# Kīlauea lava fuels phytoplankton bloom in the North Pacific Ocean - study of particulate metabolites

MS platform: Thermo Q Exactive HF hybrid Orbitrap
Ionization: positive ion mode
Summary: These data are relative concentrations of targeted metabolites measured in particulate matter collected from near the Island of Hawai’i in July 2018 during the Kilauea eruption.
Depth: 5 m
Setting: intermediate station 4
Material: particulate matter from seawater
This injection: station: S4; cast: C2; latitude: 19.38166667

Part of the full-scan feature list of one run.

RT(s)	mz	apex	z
574	333.2059	5.0e4	-
575	141.9833	4.0e4	-
575	197.0202	6.8e4	-
575	183.9884	4.2e4	-
576	98.5125	4.6e5	-
576	223.0636	4.7e4	-
576	135.0805	3.6e4	-
576	432.2382	7.4e5	1
576	460.2695	4.0e5	1
576	119.0858	8.8e4	-
576	297.2424	7.7e4	-
576	437.1936	6.7e4	1
576	281.1384	5.2e4	-
576	209.0766	7.4e4	-
576	167.5484	6.7e4	-
576	111.5221	5.1e4	-
576	131.0350	4.3e4	-
577	111.5411	3.0e5	-
577	222.6073	6.3e4	-
577	122.5362	3.7e4	-
577	156.9906	1.8e5	-
577	328.1417	7.7e4	2
577	200.9911	3.7e4	-
578	102.0917	7.1e4	-
578	258.2792	1.7e5	1
578	288.2896	2.0e5	1
578	251.1641	5.0e4	-
579	209.0767	9.1e4	-
579	352.2482	3.5e4	-
580	141.9835	4.9e4	-
580	273.2060	3.9e4	-
580	199.9880	6.4e5	-
580	276.9131	1.4e5	-
580	181.0415	4.1e4	-
581	95.0489	1.2e5	-
581	293.2111	1.8e5	1
582	225.0295	2.3e5	-
582	257.1536	7.8e4	-
582	233.1900	6.5e4	-
582	102.0258	5.2e4	-
582	111.0205	5.1e5	-
582	275.1642	8.1e4	-
582	315.1955	5.0e4	-
582	212.0323	8.1e4	-
582	273.1850	6.1e4	-
582	228.9332	5.7e4	-
582	303.8837	4.1e4	-
582	200.9911	4.1e4	-
583	282.2064	4.1e4	-
584	103.9559	2.1e5	-
584	325.2010	6.0e4	-
584	183.9884	4.3e4	-
585	199.9879	6.4e5	-
585	124.0429	1.0e5	-
585	214.2530	7.9e4	-
585	99.0139	3.6e4	-
585	188.5634	1.8e5	-
586	149.0597	8.6e4	-
586	102.0917	7.2e4	-
586	102.0256	5.2e4	-
587	188.5633	1.7e5	-
588	199.9880	6.5e5	-
588	293.2110	2.2e5	1
588	102.0917	7.9e4	-
588	209.0767	7.8e4	-
588	122.0967	7.3e4	-
588	101.7687	4.0e4	-
588	102.3007	3.8e4	-
589	249.1849	4.7e4	-
589	146.5186	4.5e4	-
589	111.0204	4.4e5	-
589	188.5634	1.6e5	-
590	111.0206	4.8e5	-
591	267.1954	6.2e4	-
591	141.9835	4.8e4	-
591	275.2006	5.7e4	-
592	156.9906	1.8e5	-
593	280.1907	1.9e5	-
593	323.2216	1.4e5	1
593	305.2110	1.3e5	1
593	179.1430	3.8e4	-
593	102.0917	6.4e4	-
593	102.0431	4.5e4	-
593	200.9912	4.0e4	-
593	289.1798	5.9e4	1
594	267.1719	3.9e4	-
594	90.0089	3.7e4	-
594	95.0496	1.3e5	-
594	111.5222	5.7e4	-
594	103.0344	3.9e4	-
595	95.0443	2.8e5	-
595	183.9884	4.7e4	-
595	195.0199	3.8e4	-
595	111.0205	5.0e5	-
596	337.2373	6.5e4	-
596	200.2008	5.6e4	-
596	199.9879	6.0e5	-
596	222.6077	5.8e4	-
598	95.0496	1.3e5	-
599	295.1904	1.3e5	1
599	277.1798	9.2e4	1
599	129.5551	7.8e4	-
600	102.0916	7.3e4	-
600	102.0262	6.2e4	-
600	95.0496	1.2e5	-
600	293.2110	3.8e4	-
600	199.9879	5.9e5	-
600	141.9835	5.1e4	-
601	156.9906	1.7e5	-
601	188.5634	1.5e5	-
601	95.0495	1.2e5	-
602	199.9879	6.3e5	-
602	315.1955	7.5e4	1
602	167.1066	3.6e4	-
603	111.0205	5.3e5	-
603	302.3053	2.4e5	1
603	95.0496	1.2e5	-
604	102.0917	7.2e4	-
604	95.0495	1.2e5	-
604	154.0049	6.6e4	-
604	99.0140	3.6e4	-
605	190.0498	1.8e5	-
605	121.0286	3.5e4	-
605	399.1591	4.6e4	-
605	199.9879	6.1e5	-
605	279.1591	4.5e5	1
605	131.0350	4.8e4	-
605	111.0231	3.7e4	-
605	220.5964	3.6e4	-
606	103.9559	2.2e5	-
606	167.0338	1.2e5	-
606	169.0088	6.0e4	-
607	195.1092	4.1e4	-
607	301.2161	3.5e4	-
607	155.1066	2.8e5	1
607	188.5634	1.7e5	-
607	209.0766	6.7e4	-
607	215.6224	5.0e4	-
607	223.2056	2.5e5	1
607	251.2005	2.5e5	1
607	156.9906	1.8e5	-
607	109.0420	9.3e4	-
607	291.1928	8.9e4	-
608	183.9885	4.1e4	-
608	255.2318	5.6e4	-
608	102.0427	5.0e4	-
609	156.9906	1.7e5	-
609	111.5380	5.9e4	-
609	99.0138	4.6e4	-
610	172.9564	5.1e5	-
610	349.2736	7.7e4	1
610	131.0350	3.7e4	-
610	342.1916	3.5e4	-
611	188.5633	1.3e5	-
611	102.3008	3.6e4	-
611	101.7687	3.6e4	-
612	156.9906	1.6e5	-
612	108.0578	3.6e4	-
612	258.2792	1.9e5	1
613	188.5633	1.6e5	-
613	200.9908	3.8e4	-
613	325.2373	5.9e5	1
613	307.2267	2.4e5	1
613	347.2193	7.6e4	-
613	293.2110	6.4e4	-
613	289.2161	4.7e4	-
613	370.2951	4.6e4	-
613	311.2216	3.7e4	-
614	141.9835	4.3e4	-
614	111.0205	4.8e5	-
615	259.1692	9.9e4	-
615	183.9882	4.3e4	-
615	221.1172	2.8e5	1
615	147.0440	1.8e5	-
615	165.0546	8.4e4	-
615	219.6068	6.3e4	-
615	203.1066	5.3e4	-
615	349.2736	5.1e4	-
616	102.0917	9.2e4	-
616	240.1202	6.1e4	-
616	258.2427	5.0e4	-
617	95.0496	1.6e5	-
617	301.2162	8.0e4	-
617	101.7687	4.0e4	-
617	102.3007	3.8e4	-
617	190.0581	3.5e4	-
617	188.5634	2.3e5	-
618	181.0477	1.8e5	-
618	192.0223	3.7e4	-
618	156.9905	1.6e5	-
618	399.2507	8.3e4	-
618	167.5484	7.2e4	-
618	111.5217	5.1e4	-
619	172.9564	5.1e5	-
619	222.6072	6.0e4	-
619	274.0896	3.8e4	-
619	188.5633	2.0e5	-
619	327.2505	4.3e4	-
620	307.2267	1.2e5	1
620	102.0422	6.0e4	-
